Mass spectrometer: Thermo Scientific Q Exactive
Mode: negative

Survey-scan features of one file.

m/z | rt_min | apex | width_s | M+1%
124.984 | 1.07 | 1.1e6 | 4 | -
273.127 | 1.94 | 1.5e6 | 7 | 26
298.943 | 1.97 | 4.1e6 | 11 | 4
473.282 | 2.01 | 2.8e6 | 10 | 32
265.148 | 2.02 | 3.7e6 | 9 | 12
281.124 | 2.02 | 1.5e6 | 6 | 28
309.174 | 2.03 | 1.1e6 | 9 | 15
281.059 | 2.05 | 1.9e6 | 6 | 26
325.184 | 2.05 | 7.0e6 | 8 | 20
311.168 | 2.05 | 6.9e6 | 8 | 19
339.199 | 2.05 | 3.0e6 | 8 | -
485.282 | 2.05 | 1.0e6 | 9 | 29
316.134 | 2.06 | 9.8e5 | 9 | 38
297.153 | 2.08 | 2.3e6 | 8 | 18
483.169 | 2.08 | 1.6e6 | 9 | 27
308.119 | 2.08 | 1.2e6 | 8 | 31
296.119 | 2.09 | 1.3e6 | 8 | 32
300.637 | 2.10 | 2.2e6 | 6 | 33
292.622 | 2.12 | 5.5e6 | 6 | 31
865.501 | 2.12 | 2.0e6 | 6 | 54
172.991 | 2.12 | 1.1e6 | 14 | -
291.614 | 2.13 | 2.0e6 | 5 | 29
293.630 | 2.14 | 3.3e6 | 6 | 32
285.614 | 2.14 | 1.7e6 | 6 | 32
286.622 | 2.15 | 4.2e6 | 5 | 32
279.614 | 2.16 | 1.5e7 | 6 | 31
278.606 | 2.16 | 2.2e6 | 7 | 30
432.221 | 2.16 | 1.6e6 | 5 | 26
314.975 | 2.16 | 1.4e6 | 18 | -
280.612 | 2.16 | 9.8e5 | 6 | 36
280.621 | 2.17 | 4.5e6 | 5 | 34
248.080 | 2.20 | 2.2e6 | 5 | 28
333.091 | 2.29 | 1.2e6 | 5 | 18
515.304 | 2.29 | 1.6e6 | 6 | 28
295.609 | 2.30 | 2.2e7 | 9 | 30
592.225 | 2.30 | 2.4e6 | 9 | 29
296.606 | 2.30 | 1.4e6 | 9 | 40
94.980 | 2.31 | 2.5e6 | 36 | -
327.233 | 2.34 | 1.2e8 | 5 | 25
365.342 | 2.34 | 2.8e6 | 5 | 25
248.023 | 2.34 | 9.6e6 | 8 | 9
311.295 | 2.35 | 1.8e6 | 6 | 26
331.264 | 2.36 | 1.2e7 | 5 | 23
273.186 | 2.36 | 2.7e6 | 5 | 19
631.472 | 2.36 | 1.8e6 | 4 | -
355.264 | 2.36 | 1.3e6 | 5 | -
309.279 | 2.36 | 6.3e6 | 6 | 24
322.184 | 2.36 | 9.7e5 | 5 | 24
294.601 | 2.37 | 2.6e6 | 9 | 31
330.251 | 2.37 | 9.9e6 | 6 | 11
607.472 | 2.38 | 1.3e6 | 4 | 47
587.503 | 2.38 | 2.2e6 | 3 | 39
611.503 | 2.38 | 1.1e6 | 3 | 44
605.456 | 2.38 | 1.1e6 | 4 | 46
315.232 | 2.38 | 1.0e6 | 5 | -
303.232 | 2.39 | 1.4e8 | 5 | 22
301.217 | 2.39 | 7.9e7 | 5 | 22
329.248 | 2.39 | 4.2e7 | 5 | -
307.264 | 2.39 | 9.1e6 | 5 | 21
567.535 | 2.39 | 4.7e6 | 4 | 42
286.603 | 2.39 | 3.7e6 | 7 | 34
565.519 | 2.39 | 2.4e6 | 4 | 41
379.251 | 2.39 | 1.8e6 | 6 | -
585.488 | 2.39 | 1.8e6 | 4 | 41
295.263 | 2.39 | 1.7e6 | 4 | 19
283.264 | 2.39 | 4.3e8 | 5 | 20
281.248 | 2.39 | 9.9e7 | 5 | 21
287.611 | 2.39 | 2.2e7 | 6 | 31
305.248 | 2.39 | 1.5e7 | 5 | 22
235.170 | 2.39 | 8.3e6 | 5 | 15
297.279 | 2.39 | 4.8e6 | 5 | 22
119.017 | 2.39 | 2.3e6 | 44 | -
343.285 | 2.39 | 1.8e6 | 5 | -
288.609 | 2.39 | 1.6e6 | 5 | 41
254.623 | 2.39 | 1.4e6 | 5 | 34
583.472 | 2.39 | 1.0e6 | 4 | 40
563.504 | 2.40 | 2.7e6 | 4 | -
269.248 | 2.41 | 9.0e6 | 5 | -
282.153 | 2.41 | 1.1e6 | 5 | 22
559.472 | 2.41 | 9.9e5 | 4 | 39
539.503 | 2.42 | 4.1e6 | 4 | 37
535.472 | 2.42 | 1.3e6 | 4 | 46
564.507 | 2.42 | 9.9e5 | 4 | -
327.959 | 2.42 | 9.8e5 | 4 | -
279.233 | 2.42 | 1.1e8 | 6 | 20
233.154 | 2.42 | 3.5e6 | 5 | 16
447.133 | 2.42 | 3.4e6 | 5 | 24
283.115 | 2.42 | 2.2e6 | 2 | -
328.162 | 2.42 | 1.7e6 | 12 | 40
315.253 | 2.42 | 1.6e6 | 5 | 20
270.252 | 2.42 | 1.6e6 | 6 | 16
267.232 | 2.42 | 1.4e6 | 5 | 22
537.488 | 2.42 | 1.1e6 | 4 | 41
255.233 | 2.43 | 2.8e8 | 5 | 18
277.217 | 2.43 | 3.8e6 | 5 | 21
511.472 | 2.43 | 2.0e6 | 4 | 36
253.217 | 2.43 | 8.3e6 | 5 | 16
351.220 | 2.43 | 1.2e6 | 5 | 23
288.619 | 2.44 | 1.6e7 | 6 | 30
388.155 | 2.44 | 5.4e6 | 8 | 27
241.217 | 2.44 | 4.1e6 | 5 | -
348.177 | 2.44 | 1.7e6 | 7 | 10
283.107 | 2.44 | 1.1e6 | 2 | -
289.616 | 2.44 | 1.1e6 | 6 | -
227.201 | 2.46 | 8.2e6 | 5 | 15
299.201 | 2.46 | 1.9e6 | 5 | 25
341.169 | 2.46 | 1.7e6 | 8 | 50
343.227 | 2.46 | 1.5e6 | 5 | -
293.175 | 2.46 | 6.8e6 | 4 | 20
195.139 | 2.47 | 6.2e6 | 5 | -
223.170 | 2.47 | 1.8e6 | 5 | 19
297.243 | 2.47 | 1.7e6 | 10 | -
129.055 | 2.48 | 1.7e6 | 5 | -
253.123 | 2.49 | 2.4e6 | 5 | 19
213.186 | 2.49 | 1.2e6 | 5 | 16
221.082 | 2.49 | 1.1e6 | 5 | 13
242.122 | 2.49 | 1.1e6 | 5 | 15
193.123 | 2.50 | 2.8e6 | 5 | -
531.298 | 2.51 | 9.9e5 | 7 | -
199.170 | 2.52 | 3.8e6 | 5 | 13
296.110 | 2.54 | 3.9e6 | 5 | -
269.212 | 2.54 | 1.2e6 | 5 | 18
296.616 | 2.56 | 1.5e7 | 6 | 29
695.311 | 2.56 | 1.2e6 | 7 | 40
329.170 | 2.56 | 1.0e6 | 8 | 40
297.614 | 2.56 | 9.8e5 | 6 | 38
185.154 | 2.56 | 1.0e6 | 6 | 14
188.035 | 2.57 | 9.7e5 | 14 | -
171.139 | 2.61 | 4.6e6 | 5 | 11
155.107 | 2.61 | 4.4e6 | 5 | 11
461.249 | 2.61 | 2.2e6 | 6 | 46
270.618 | 2.61 | 2.0e6 | 5 | 33
417.231 | 2.61 | 1.2e6 | 5 | 23
555.272 | 2.61 | 8.6e6 | 5 | 32
165.040 | 2.64 | 3.6e6 | 7 | 4
153.092 | 2.64 | 1.4e6 | 5 | 10
157.123 | 2.66 | 1.3e7 | 5 | 9
205.159 | 2.66 | 7.8e6 | 5 | 16
343.170 | 2.66 | 4.8e6 | 5 | 25
333.091 | 2.66 | 3.5e6 | 5 | 17
192.049 | 2.66 | 2.1e6 | 5 | 10
202.090 | 2.67 | 1.2e6 | 5 | 8
554.314 | 2.68 | 9.8e5 | 11 | 32
336.159 | 2.69 | 1.3e6 | 11 | 44
512.268 | 2.69 | 8.0e6 | 7 | 28
313.078 | 2.69 | 4.0e6 | 5 | -
381.192 | 2.69 | 1.0e6 | 5 | 26
78.919 | 2.70 | 5.6e6 | 8 | -
416.022 | 2.70 | 3.3e6 | 4 | 11
211.134 | 2.70 | 1.3e6 | 6 | -
268.930 | 2.71 | 2.3e6 | 10 | -
269.610 | 2.71 | 1.0e6 | 5 | -
189.004 | 2.71 | 5.9e6 | 11 | 7
161.009 | 2.71 | 1.2e6 | 13 | -
89.024 | 2.71 | 1.1e6 | 7 | -
417.321 | 2.73 | 2.0e8 | 7 | -
374.244 | 2.73 | 7.2e6 | 5 | 21
270.928 | 2.73 | 2.3e6 | 10 | 9
262.620 | 2.73 | 1.1e6 | 6 | 33
437.290 | 2.73 | 1.0e6 | 5 | 30
420.330 | 2.73 | 9.9e5 | 6 | -
434.265 | 2.73 | 7.7e6 | 5 | 25
143.107 | 2.73 | 3.5e6 | 5 | -
223.028 | 2.73 | 3.3e6 | 6 | 4
417.049 | 2.73 | 1.4e6 | 7 | -
179.035 | 2.73 | 1.1e6 | 9 | 21
239.059 | 2.74 | 8.1e6 | 5 | 3
461.290 | 2.74 | 1.0e6 | 7 | -
437.226 | 2.74 | 5.0e6 | 5 | -
439.224 | 2.74 | 4.9e6 | 6 | 26
117.019 | 2.74 | 2.5e6 | 10 | 7
389.038 | 2.74 | 2.0e6 | 2 | 76
498.289 | 2.74 | 1.5e6 | 6 | 32
240.058 | 2.74 | 1.1e6 | 5 | -
153.981 | 2.74 | 1.1e6 | 11 | -
418.325 | 2.75 | 5.1e7 | 7 | 15
507.272 | 2.75 | 5.5e6 | 6 | 27
248.997 | 2.75 | 3.6e6 | 12 | 13
403.306 | 2.75 | 3.0e6 | 8 | 21
94.980 | 2.75 | 3.4e6 | 22 | -
417.600 | 2.75 | 1.1e6 | 3 | 37
483.272 | 2.75 | 1.0e6 | 4 | 26
95.952 | 2.75 | 1.0e6 | 7 | -
80.916 | 2.76 | 2.1e7 | 6 | -
78.918 | 2.76 | 1.9e7 | 3 | -
110.975 | 2.76 | 4.2e6 | 7 | -
389.044 | 2.76 | 3.9e6 | 8 | -
393.277 | 2.76 | 3.6e6 | 5 | 21
101.024 | 2.76 | 3.0e6 | 14 | -
155.001 | 2.76 | 1.9e6 | 67 | -
413.290 | 2.76 | 1.8e6 | 6 | 24
246.991 | 2.76 | 1.5e6 | 5 | 10
438.229 | 2.76 | 1.1e6 | 5 | -
179.038 | 2.76 | 1.1e6 | 22 | -
389.290 | 2.77 | 5.1e8 | 7 | 23
255.233 | 2.77 | 5.6e7 | 7 | 17
248.023 | 2.77 | 8.2e6 | 7 | 9
409.195 | 2.77 | 3.9e6 | 5 | 20
375.275 | 2.77 | 3.7e6 | 7 | -
329.269 | 2.77 | 1.4e6 | 7 | 24
